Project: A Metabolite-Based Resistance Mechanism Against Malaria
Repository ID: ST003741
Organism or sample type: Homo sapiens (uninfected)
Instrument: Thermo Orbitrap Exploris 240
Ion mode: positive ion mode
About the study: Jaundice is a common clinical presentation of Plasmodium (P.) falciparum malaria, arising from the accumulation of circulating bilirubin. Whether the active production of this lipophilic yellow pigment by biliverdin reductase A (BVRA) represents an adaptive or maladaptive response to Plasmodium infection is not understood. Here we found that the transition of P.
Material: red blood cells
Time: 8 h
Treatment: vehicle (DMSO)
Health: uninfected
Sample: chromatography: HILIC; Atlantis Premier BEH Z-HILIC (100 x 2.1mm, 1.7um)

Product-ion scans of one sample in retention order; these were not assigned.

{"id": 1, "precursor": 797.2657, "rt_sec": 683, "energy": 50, "peakList": [[84.0811, 0.75], [85.1048, 0.31], [110.0717, 1.00], [317.8368, 0.33], [394.8173, 0.32], [602.7352, 0.38]]}

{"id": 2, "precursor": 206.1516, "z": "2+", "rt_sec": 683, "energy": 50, "peakList": [[58.0651, 0.30], [60.0808, 0.10], [70.0650, 0.24], [84.0807, 0.45], [128.1068, 0.08], [183.1488, 0.04], [184.1577, 0.04], [206.1520, 1.00], [241.1554, 0.13], [331.7747, 0.04]]}

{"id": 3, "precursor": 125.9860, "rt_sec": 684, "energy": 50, "peakList": [[42.6029, 0.34], [48.4055, 0.33], [108.0443, 1.00], [119.2028, 0.37]]}

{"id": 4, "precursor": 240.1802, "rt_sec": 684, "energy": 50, "peakList": [[57.3985, 1.00], [77.2896, 0.96]]}

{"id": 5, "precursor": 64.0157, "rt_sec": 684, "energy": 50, "peakList": [[42.4912, 0.84], [44.5978, 0.91], [47.8787, 0.84], [49.4312, 1.00], [50.9048, 0.99], [53.1867, 0.81], [54.5895, 0.94], [55.0314, 0.83], [57.6859, 0.97], [57.7685, 0.81]]}

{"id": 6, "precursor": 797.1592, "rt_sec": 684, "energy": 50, "peakList": [[84.0443, 0.40], [84.0808, 0.79], [110.0716, 1.00], [120.0806, 0.57], [380.8670, 0.38], [465.3516, 0.32], [593.3533, 0.41], [678.3580, 0.41]]}

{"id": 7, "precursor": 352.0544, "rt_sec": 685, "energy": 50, "peakList": [[53.2011, 0.88], [53.3309, 0.79], [89.5458, 0.85], [90.7970, 0.89], [150.9326, 0.91], [279.5786, 0.92], [297.5387, 1.00]]}

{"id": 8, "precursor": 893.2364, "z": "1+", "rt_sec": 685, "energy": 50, "peakList": [[124.9754, 1.00], [151.1927, 1.00], [204.2040, 0.86], [497.3438, 0.91], [505.2952, 0.88], [609.6417, 0.89]]}

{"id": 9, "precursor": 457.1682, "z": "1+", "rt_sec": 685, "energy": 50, "peakList": [[52.8614, 0.80], [68.2083, 0.84], [78.0347, 0.78], [94.1136, 0.78], [167.6637, 1.00], [251.0447, 0.89]]}

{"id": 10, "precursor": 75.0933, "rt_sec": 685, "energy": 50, "peakList": [[46.0651, 1.00], [47.0685, 0.85], [47.2250, 0.23], [49.0638, 0.21], [60.5778, 0.24]]}

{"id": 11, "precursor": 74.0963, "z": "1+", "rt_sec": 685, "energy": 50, "peakList": [[46.0651, 0.11], [74.0964, 1.00]]}

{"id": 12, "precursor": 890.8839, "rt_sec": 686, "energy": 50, "peakList": [[417.1651, 0.60], [422.0796, 0.61], [447.5516, 0.61], [505.7836, 0.67], [518.4204, 0.62], [532.5943, 0.73], [535.7361, 0.61], [670.4014, 0.62], [680.3548, 1.00], [779.8888, 0.70]]}

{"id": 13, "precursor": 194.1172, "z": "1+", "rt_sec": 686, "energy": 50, "peakList": [[52.0057, 0.10], [58.0652, 0.37], [107.0494, 0.31], [135.0441, 1.00], [194.1171, 0.73]]}

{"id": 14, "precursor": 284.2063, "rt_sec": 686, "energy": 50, "peakList": [[69.8493, 0.89], [88.8999, 0.90], [173.5506, 0.85], [174.8340, 0.92], [215.9472, 1.00]]}

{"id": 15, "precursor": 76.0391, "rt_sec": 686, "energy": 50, "peakList": [[40.0589, 0.89], [54.3698, 0.96], [56.0737, 0.89], [57.4524, 0.91], [57.4559, 0.89], [59.5127, 1.00], [62.5301, 0.90], [70.1444, 0.92], [71.0171, 0.91], [73.8282, 0.90]]}

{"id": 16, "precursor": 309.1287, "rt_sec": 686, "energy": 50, "peakList": [[58.9958, 0.32], [59.0491, 0.69], [76.0216, 1.00], [84.0440, 0.61]]}

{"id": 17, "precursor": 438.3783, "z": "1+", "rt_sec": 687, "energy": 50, "peakList": [[59.9639, 0.87], [163.0424, 0.81], [208.1557, 0.89], [318.1314, 1.00]]}

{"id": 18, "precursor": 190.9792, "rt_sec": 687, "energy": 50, "peakList": [[44.0226, 0.77], [54.7657, 0.87], [58.4610, 0.74], [82.8206, 0.77], [83.4197, 0.82], [105.9639, 1.00]]}

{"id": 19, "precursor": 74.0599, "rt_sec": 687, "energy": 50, "peakList": [[46.0651, 1.00]]}

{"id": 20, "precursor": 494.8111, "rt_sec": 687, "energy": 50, "peakList": [[87.5072, 0.90], [228.4337, 1.00], [243.0198, 0.81], [299.6150, 0.73], [311.0274, 0.85], [356.4738, 0.78]]}

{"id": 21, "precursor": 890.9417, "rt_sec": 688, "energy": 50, "peakList": [[110.0715, 1.00], [120.0802, 0.40], [129.1025, 0.25], [849.7130, 0.22]]}

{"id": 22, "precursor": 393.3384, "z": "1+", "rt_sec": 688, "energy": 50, "peakList": [[51.1554, 0.15], [52.4373, 0.15], [59.1206, 0.13], [71.0994, 0.17], [91.1989, 0.15], [136.1885, 0.15], [137.3143, 0.17], [223.7252, 0.14], [251.1664, 0.30], [322.2521, 1.00]]}

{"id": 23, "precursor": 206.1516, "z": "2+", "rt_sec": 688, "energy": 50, "peakList": [[58.0651, 0.30], [60.0807, 0.08], [70.0651, 0.19], [84.0807, 0.36], [128.1067, 0.03], [138.0912, 0.05], [183.1490, 0.02], [184.1570, 0.06], [206.1519, 1.00], [241.1544, 0.11]]}

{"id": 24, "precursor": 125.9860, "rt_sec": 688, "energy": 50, "peakList": [[48.3974, 0.50], [52.7918, 0.51], [72.2277, 0.57], [84.9598, 1.00], [105.0485, 0.57], [108.0444, 0.64]]}

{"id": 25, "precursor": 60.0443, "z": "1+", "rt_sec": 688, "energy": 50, "peakList": [[42.0337, 0.02], [43.0178, 0.37], [57.8361, 0.01], [60.0444, 1.00]]}

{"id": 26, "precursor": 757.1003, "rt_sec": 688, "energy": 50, "peakList": [[184.5499, 1.00], [185.9513, 0.93], [500.2337, 0.90]]}

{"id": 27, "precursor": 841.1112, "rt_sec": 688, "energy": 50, "peakList": [[774.2189, 1.00]]}

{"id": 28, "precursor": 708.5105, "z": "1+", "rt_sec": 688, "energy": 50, "peakList": [[320.7351, 0.31], [327.0778, 0.81], [383.1389, 0.56], [401.2437, 0.30], [439.2066, 0.57], [443.2059, 0.28], [495.2633, 1.00], [551.3244, 0.59], [607.4008, 0.31], [637.3317, 0.33]]}

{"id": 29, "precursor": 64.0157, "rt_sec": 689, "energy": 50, "peakList": [[41.3519, 0.92], [41.7915, 0.91], [42.2837, 0.86], [43.1123, 1.00], [49.4673, 0.98], [53.3456, 1.00], [56.4533, 0.86], [57.4625, 0.93], [57.6279, 0.95], [59.5750, 0.88]]}

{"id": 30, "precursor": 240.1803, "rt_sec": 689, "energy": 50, "peakList": [[97.8333, 0.94], [105.0448, 0.92], [115.6312, 0.99], [140.5368, 0.93], [213.8108, 0.96], [231.5798, 1.00]]}

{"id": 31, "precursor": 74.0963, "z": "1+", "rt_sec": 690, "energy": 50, "peakList": [[46.0651, 0.11], [74.0964, 1.00]]}

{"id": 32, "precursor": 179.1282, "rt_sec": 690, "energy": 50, "peakList": [[54.7575, 0.74], [60.4763, 0.75], [84.0810, 1.00]]}

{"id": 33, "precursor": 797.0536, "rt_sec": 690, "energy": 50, "peakList": [[84.0809, 0.54], [108.7710, 0.24], [110.0716, 1.00]]}

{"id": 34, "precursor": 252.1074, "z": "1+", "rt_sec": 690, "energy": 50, "peakList": [[97.9018, 0.72], [162.2086, 0.73], [206.1018, 0.76], [252.1058, 1.00]]}

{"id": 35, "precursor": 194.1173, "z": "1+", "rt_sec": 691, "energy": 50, "peakList": [[58.0652, 0.23], [107.0494, 0.18], [135.0442, 1.00], [194.1177, 0.48]]}

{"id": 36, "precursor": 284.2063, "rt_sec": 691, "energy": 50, "peakList": [[104.7654, 1.00], [135.0030, 0.92], [254.6824, 0.74], [260.2903, 0.80]]}

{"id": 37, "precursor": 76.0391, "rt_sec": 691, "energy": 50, "peakList": [[42.1244, 0.91], [48.0682, 1.00]]}

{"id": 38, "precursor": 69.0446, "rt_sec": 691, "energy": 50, "peakList": [[41.9370, 0.10], [48.8700, 0.10], [51.2888, 0.11], [64.8762, 0.12], [69.0446, 1.00]]}

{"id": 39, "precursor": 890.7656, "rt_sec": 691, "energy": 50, "peakList": [[414.6280, 0.95], [499.2524, 0.85], [528.1157, 0.87], [569.1353, 0.85], [594.5925, 0.96], [597.8746, 1.00], [676.8750, 0.95], [709.6200, 0.87], [801.9975, 0.89], [858.6953, 0.94]]}

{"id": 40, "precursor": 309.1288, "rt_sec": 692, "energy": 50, "peakList": [[59.0493, 1.00], [85.4811, 0.57], [138.0553, 0.85], [140.2220, 0.62], [140.4869, 0.50], [187.6881, 0.52]]}

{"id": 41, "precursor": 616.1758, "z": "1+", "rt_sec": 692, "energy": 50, "peakList": [[135.1080, 0.36], [497.1404, 0.55], [498.1483, 1.00], [557.1610, 0.80], [616.1794, 0.79]]}

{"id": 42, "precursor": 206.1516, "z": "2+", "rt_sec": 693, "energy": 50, "peakList": [[58.0650, 0.29], [59.0730, 0.02], [60.0807, 0.08], [70.0650, 0.15], [84.0807, 0.32], [128.1066, 0.03], [138.0916, 0.04], [184.1569, 0.05], [206.1518, 1.00], [241.1542, 0.09]]}

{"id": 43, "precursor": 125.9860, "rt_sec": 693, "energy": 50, "peakList": [[50.2331, 0.57], [57.0093, 0.60], [75.0884, 0.55], [81.6913, 0.56], [108.0444, 1.00]]}

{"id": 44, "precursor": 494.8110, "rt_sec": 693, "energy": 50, "peakList": [[55.9071, 1.00], [74.8252, 0.90], [94.0380, 0.79], [111.3285, 0.87], [419.6086, 0.96]]}

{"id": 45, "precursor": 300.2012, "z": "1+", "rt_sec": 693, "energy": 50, "peakList": [[66.6014, 0.78], [122.2003, 0.80], [235.9852, 1.00]]}

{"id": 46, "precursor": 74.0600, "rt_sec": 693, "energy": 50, "peakList": [[46.0651, 1.00], [74.0599, 0.05]]}

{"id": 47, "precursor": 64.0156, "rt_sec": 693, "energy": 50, "peakList": [[40.5535, 1.00], [49.4504, 0.89], [49.6741, 0.79]]}

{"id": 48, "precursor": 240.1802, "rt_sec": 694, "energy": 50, "peakList": [[82.2156, 0.87], [111.6150, 0.88], [128.1254, 1.00], [142.1780, 0.83], [149.5793, 0.74], [177.2193, 0.75], [181.4355, 0.74], [233.6625, 0.87]]}

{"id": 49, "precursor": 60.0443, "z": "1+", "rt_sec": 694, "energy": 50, "peakList": [[42.0338, 0.03], [43.0178, 0.38], [49.4391, 0.01], [60.0443, 1.00]]}

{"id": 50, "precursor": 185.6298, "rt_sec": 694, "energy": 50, "peakList": [[58.0652, 0.78], [59.9405, 0.47], [70.0651, 0.45], [84.0807, 1.00], [100.9671, 0.75], [159.8379, 0.42]]}

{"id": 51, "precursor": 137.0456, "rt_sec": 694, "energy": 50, "peakList": [[72.9698, 0.13], [89.1174, 0.11], [110.0353, 0.14], [137.0458, 1.00]]}

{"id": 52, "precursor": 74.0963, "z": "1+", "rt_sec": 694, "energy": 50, "peakList": [[46.0651, 0.10], [74.0964, 1.00]]}

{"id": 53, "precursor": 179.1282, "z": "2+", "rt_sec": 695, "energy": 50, "peakList": [[70.0653, 0.42], [84.0807, 1.00], [85.0646, 0.18], [152.0709, 0.29], [213.8711, 0.13], [228.1711, 0.23], [229.1540, 0.17], [257.4313, 0.12]]}

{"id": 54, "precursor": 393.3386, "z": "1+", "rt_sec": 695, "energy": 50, "peakList": [[54.1173, 0.14], [220.1256, 0.16], [237.8791, 0.18], [322.2524, 1.00]]}

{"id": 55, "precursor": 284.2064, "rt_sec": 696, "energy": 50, "peakList": [[53.2062, 0.92], [58.8238, 0.85], [59.8859, 0.91], [92.8683, 0.96], [178.4855, 0.95], [255.7854, 1.00]]}

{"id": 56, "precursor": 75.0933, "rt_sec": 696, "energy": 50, "peakList": [[46.0650, 0.87], [47.0684, 1.00], [47.2807, 0.24], [53.6024, 0.27], [54.6250, 0.27]]}

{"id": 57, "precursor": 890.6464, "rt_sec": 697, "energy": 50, "peakList": [[1135.1012, 1.00], [4551.5898, 0.83]]}

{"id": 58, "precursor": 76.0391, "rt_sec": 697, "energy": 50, "peakList": [[47.8205, 0.87], [62.4310, 0.86], [67.5602, 0.84], [76.0394, 1.00]]}

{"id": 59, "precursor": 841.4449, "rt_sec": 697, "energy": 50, "peakList": [[456.6843, 0.84], [566.3031, 0.90], [665.9871, 0.75], [815.7527, 0.87], [836.4875, 1.00]]}

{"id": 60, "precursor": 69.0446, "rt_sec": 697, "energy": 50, "peakList": [[42.9116, 0.11], [56.5049, 0.10], [69.0447, 1.00]]}

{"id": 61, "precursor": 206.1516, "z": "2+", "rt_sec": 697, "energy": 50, "peakList": [[58.0651, 0.27], [59.0729, 0.02], [60.0807, 0.08], [70.0651, 0.13], [84.0807, 0.28], [138.0910, 0.03], [183.1499, 0.03], [184.1568, 0.05], [206.1519, 1.00], [241.1548, 0.10]]}

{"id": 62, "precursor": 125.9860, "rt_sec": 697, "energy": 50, "peakList": [[53.9922, 0.50], [56.2566, 0.51], [56.6167, 0.45], [61.8703, 0.47], [108.0446, 1.00]]}

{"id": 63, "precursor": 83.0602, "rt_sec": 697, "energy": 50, "peakList": [[42.0338, 1.00], [83.0604, 0.37]]}

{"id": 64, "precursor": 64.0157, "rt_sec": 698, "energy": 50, "peakList": [[40.5719, 0.87], [41.1455, 1.00], [44.4854, 0.92], [44.4879, 0.93], [47.1866, 0.90], [51.9086, 0.96], [52.0798, 0.88], [54.1117, 0.99], [57.0526, 0.89], [61.5960, 0.94]]}

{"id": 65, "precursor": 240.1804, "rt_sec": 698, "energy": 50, "peakList": [[102.4026, 0.96], [103.1807, 1.00], [105.2739, 0.91]]}

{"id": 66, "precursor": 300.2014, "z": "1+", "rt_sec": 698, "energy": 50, "peakList": [[50.0881, 0.78], [51.1713, 0.77], [57.4141, 0.78], [67.1264, 0.87], [75.9272, 0.91], [94.3177, 0.99], [101.3777, 0.75], [132.1439, 0.83], [141.9912, 1.00], [230.3969, 0.82]]}

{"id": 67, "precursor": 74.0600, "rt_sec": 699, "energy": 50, "peakList": [[46.0651, 1.00]]}

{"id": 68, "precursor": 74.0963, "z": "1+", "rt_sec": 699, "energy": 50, "peakList": [[46.0651, 0.10], [74.0964, 1.00]]}

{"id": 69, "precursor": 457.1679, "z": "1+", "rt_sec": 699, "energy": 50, "peakList": [[58.0651, 1.00], [63.9880, 0.38], [90.9156, 0.46], [100.8845, 0.46], [125.0157, 0.46], [127.0323, 0.90], [156.9827, 0.50], [310.1182, 0.52]]}

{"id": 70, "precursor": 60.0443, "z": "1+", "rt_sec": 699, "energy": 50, "peakList": [[42.0338, 0.03], [43.0178, 0.38], [48.2514, 0.01], [60.0444, 1.00]]}

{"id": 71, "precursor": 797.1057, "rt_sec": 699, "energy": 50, "peakList": [[447.9169, 0.82], [455.2896, 0.89], [616.2440, 1.00], [699.6729, 0.80], [701.4086, 0.91], [702.0945, 0.83], [716.9074, 0.97], [734.6931, 0.84]]}

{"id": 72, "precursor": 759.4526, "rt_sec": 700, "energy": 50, "peakList": [[148.5464, 0.84], [250.6817, 0.93], [516.1409, 0.87], [526.6291, 0.91], [743.7440, 1.00]]}

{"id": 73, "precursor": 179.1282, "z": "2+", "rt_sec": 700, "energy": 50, "peakList": [[67.0541, 0.21], [70.0650, 0.32], [84.0807, 1.00], [85.0647, 0.15], [92.0781, 0.22], [147.6126, 0.18], [152.0708, 0.28], [179.1284, 0.26], [228.1705, 0.35], [229.1545, 0.19]]}

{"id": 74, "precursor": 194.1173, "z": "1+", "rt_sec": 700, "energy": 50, "peakList": [[58.0652, 0.22], [107.0498, 0.14], [135.0441, 1.00], [194.1174, 0.46]]}

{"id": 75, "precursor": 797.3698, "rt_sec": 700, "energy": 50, "peakList": [[84.0809, 0.49], [84.1595, 0.37], [86.7338, 0.32], [87.1287, 0.29], [110.0715, 1.00], [329.7674, 0.32]]}

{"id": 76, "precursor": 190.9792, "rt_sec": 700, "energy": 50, "peakList": [[54.6079, 0.84], [56.0140, 0.88], [60.8934, 0.91], [100.1734, 0.84], [104.3674, 0.96], [105.9632, 1.00]]}

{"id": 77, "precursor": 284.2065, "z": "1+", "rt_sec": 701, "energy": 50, "peakList": [[52.4495, 0.93], [57.6529, 0.77], [66.3220, 0.84], [80.7129, 0.86], [107.7536, 1.00], [228.5725, 0.90]]}

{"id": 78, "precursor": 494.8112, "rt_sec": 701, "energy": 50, "peakList": [[160.9583, 0.89], [207.2390, 0.88], [237.2637, 1.00], [261.0236, 0.88]]}

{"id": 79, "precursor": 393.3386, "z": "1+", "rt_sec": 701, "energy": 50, "peakList": [[62.3376, 0.16], [140.5304, 0.18], [140.5901, 0.17], [251.1698, 0.20], [259.6522, 0.15], [322.2527, 1.00]]}

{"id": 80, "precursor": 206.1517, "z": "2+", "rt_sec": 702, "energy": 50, "peakList": [[58.0651, 0.27], [60.0807, 0.09], [70.0651, 0.14], [84.0807, 0.29], [128.1065, 0.02], [138.0918, 0.03], [183.1487, 0.02], [184.1568, 0.05], [206.1519, 1.00], [241.1545, 0.10]]}

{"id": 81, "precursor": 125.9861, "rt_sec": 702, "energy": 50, "peakList": [[64.2504, 0.37], [81.8679, 0.33], [108.0444, 1.00]]}

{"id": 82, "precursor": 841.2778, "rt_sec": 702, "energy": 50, "peakList": [[813.1039, 1.00]]}

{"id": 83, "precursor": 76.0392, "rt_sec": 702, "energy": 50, "peakList": [[42.8495, 1.00], [46.4372, 0.81], [49.2276, 0.78], [64.3345, 0.91]]}

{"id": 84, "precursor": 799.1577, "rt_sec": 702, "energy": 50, "peakList": [[84.5358, 0.96], [110.0719, 0.96], [217.5265, 1.00]]}

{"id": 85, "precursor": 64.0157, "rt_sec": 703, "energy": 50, "peakList": [[40.9879, 1.00], [45.9226, 0.86]]}

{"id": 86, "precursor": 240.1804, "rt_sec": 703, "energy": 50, "peakList": [[58.0650, 1.00], [72.0212, 0.55], [101.2049, 0.62], [169.5794, 0.68]]}

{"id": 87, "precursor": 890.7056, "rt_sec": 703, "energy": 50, "peakList": [[412.8593, 0.92], [625.0517, 1.00]]}

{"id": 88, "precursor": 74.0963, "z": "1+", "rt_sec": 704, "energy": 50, "peakList": [[46.0650, 0.11], [74.0964, 1.00]]}

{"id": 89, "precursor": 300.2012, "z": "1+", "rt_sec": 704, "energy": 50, "peakList": [[74.9154, 1.00], [95.0743, 0.89], [124.8259, 0.87], [132.0847, 0.94]]}

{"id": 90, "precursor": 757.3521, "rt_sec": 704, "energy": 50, "peakList": [[86.0966, 0.59], [110.0715, 1.00], [440.3972, 0.46], [459.1189, 0.58], [675.8377, 0.52]]}

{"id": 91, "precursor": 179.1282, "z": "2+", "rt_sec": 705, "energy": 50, "peakList": [[67.0542, 0.29], [70.0651, 0.42], [84.0807, 1.00], [85.0646, 0.16], [92.0782, 0.18], [147.6126, 0.25], [152.0705, 0.30], [179.1286, 0.44], [228.1705, 0.42], [229.1544, 0.33]]}

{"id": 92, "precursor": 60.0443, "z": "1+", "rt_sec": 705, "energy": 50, "peakList": [[42.0338, 0.02], [43.0178, 0.32], [46.0038, 0.01], [60.0444, 1.00]]}

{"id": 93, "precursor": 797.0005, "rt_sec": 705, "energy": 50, "peakList": [[84.0806, 0.82], [110.0717, 1.00], [129.1033, 0.52], [223.8560, 0.49]]}

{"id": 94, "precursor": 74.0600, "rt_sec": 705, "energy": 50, "peakList": [[46.0651, 1.00]]}

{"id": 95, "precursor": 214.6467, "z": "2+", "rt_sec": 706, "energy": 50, "peakList": [[67.0542, 0.30], [70.0652, 0.43], [84.0805, 1.00], [107.2936, 0.21], [152.0710, 0.27], [183.1505, 0.27], [228.1698, 0.29], [294.2180, 0.60], [357.2537, 0.20], [412.9915, 0.20]]}

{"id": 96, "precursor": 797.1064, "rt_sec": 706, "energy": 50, "peakList": [[84.0809, 0.70], [86.0964, 0.56], [110.0709, 1.00], [120.0807, 0.30], [129.1022, 0.45]]}

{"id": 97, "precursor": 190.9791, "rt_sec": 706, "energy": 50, "peakList": [[48.9189, 0.69], [62.7850, 0.69], [68.8233, 0.74], [70.3841, 0.84], [105.9633, 1.00], [149.8266, 0.86]]}

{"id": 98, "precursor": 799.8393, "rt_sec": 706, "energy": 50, "peakList": [[283.0743, 0.85], [464.9548, 1.00]]}

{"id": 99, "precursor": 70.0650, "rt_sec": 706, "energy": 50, "peakList": [[58.6508, 0.20], [70.0651, 1.00]]}

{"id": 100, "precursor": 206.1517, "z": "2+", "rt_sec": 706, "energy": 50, "peakList": [[58.0650, 0.26], [60.0807, 0.09], [70.0651, 0.15], [84.0807, 0.29], [128.1070, 0.03], [138.0915, 0.03], [183.1490, 0.02], [184.1568, 0.06], [206.1519, 1.00], [241.1542, 0.10]]}

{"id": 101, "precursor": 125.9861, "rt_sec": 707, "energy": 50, "peakList": [[52.6036, 0.61], [62.8011, 0.59], [84.1896, 0.61], [84.9596, 0.74], [92.6848, 0.65], [100.4508, 0.64], [108.0444, 1.00]]}

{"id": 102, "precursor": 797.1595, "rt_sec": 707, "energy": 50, "peakList": [[84.0809, 0.81], [86.0963, 0.47], [110.0716, 1.00], [120.0807, 0.45], [129.1021, 0.51], [154.9013, 0.27], [299.7405, 0.28], [546.0098, 0.25]]}

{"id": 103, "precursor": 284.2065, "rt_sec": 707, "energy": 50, "peakList": [[112.8743, 0.93], [116.7455, 1.00], [124.4500, 0.99]]}

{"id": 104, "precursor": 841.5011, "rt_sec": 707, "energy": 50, "peakList": [[1413.9978, 0.89], [1875.6943, 0.94], [2599.5068, 1.00], [5220.6743, 1.00]]}

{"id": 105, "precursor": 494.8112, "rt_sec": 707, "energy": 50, "peakList": [[219.0711, 0.87], [346.2950, 1.00], [373.0900, 0.96], [431.3609, 0.99]]}

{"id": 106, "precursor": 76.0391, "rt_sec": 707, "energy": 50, "peakList": [[55.8715, 1.00]]}

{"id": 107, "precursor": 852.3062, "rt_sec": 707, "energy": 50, "peakList": [[110.0714, 1.00], [166.8535, 0.61], [324.7536, 0.74], [462.8641, 0.64]]}

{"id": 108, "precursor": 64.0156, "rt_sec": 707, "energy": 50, "peakList": [[49.8079, 1.00]]}

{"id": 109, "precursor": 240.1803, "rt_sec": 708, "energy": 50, "peakList": [[57.0462, 0.77], [62.3016, 0.80], [68.5202, 0.78], [87.4455, 1.00], [113.4178, 0.82], [169.5407, 0.86]]}

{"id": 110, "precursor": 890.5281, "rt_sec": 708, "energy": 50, "peakList": [[571.0101, 0.80], [838.7504, 1.00]]}

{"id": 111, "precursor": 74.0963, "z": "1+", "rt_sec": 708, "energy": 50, "peakList": [[46.0651, 0.11], [74.0964, 1.00]]}

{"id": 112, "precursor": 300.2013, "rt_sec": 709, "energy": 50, "peakList": [[62.7646, 0.76], [73.1499, 0.84], [78.2612, 0.91], [276.6480, 1.00], [279.2202, 1.00]]}

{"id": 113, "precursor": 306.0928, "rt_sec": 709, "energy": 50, "peakList": [[64.1043, 0.73], [73.6559, 0.73], [83.3622, 0.67], [83.3888, 0.77], [228.4285, 1.00], [234.5962, 0.72]]}

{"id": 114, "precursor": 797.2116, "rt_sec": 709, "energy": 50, "peakList": [[84.0809, 0.62], [86.0965, 0.39], [110.0713, 1.00], [120.0806, 0.37]]}

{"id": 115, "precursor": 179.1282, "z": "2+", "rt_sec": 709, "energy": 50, "peakList": [[67.0542, 0.24], [70.0651, 0.45], [84.0807, 1.00], [85.0647, 0.14], [92.0782, 0.26], [147.6127, 0.17], [152.0707, 0.31], [179.1289, 0.28], [228.1705, 0.36], [229.1538, 0.24]]}

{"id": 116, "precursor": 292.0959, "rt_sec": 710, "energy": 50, "peakList": [[57.9731, 0.34], [71.0006, 0.34], [109.0763, 1.00], [168.1491, 0.77]]}

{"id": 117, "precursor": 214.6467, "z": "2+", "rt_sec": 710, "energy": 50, "peakList": [[67.0545, 0.17], [70.0654, 0.52], [84.0807, 1.00], [90.0550, 0.35], [92.0780, 0.21], [147.6122, 0.30], [152.0714, 0.26], [228.1713, 0.47], [294.2197, 0.56], [357.2469, 0.32]]}

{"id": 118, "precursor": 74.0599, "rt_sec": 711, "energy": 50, "peakList": [[46.0651, 1.00], [74.0600, 0.04]]}
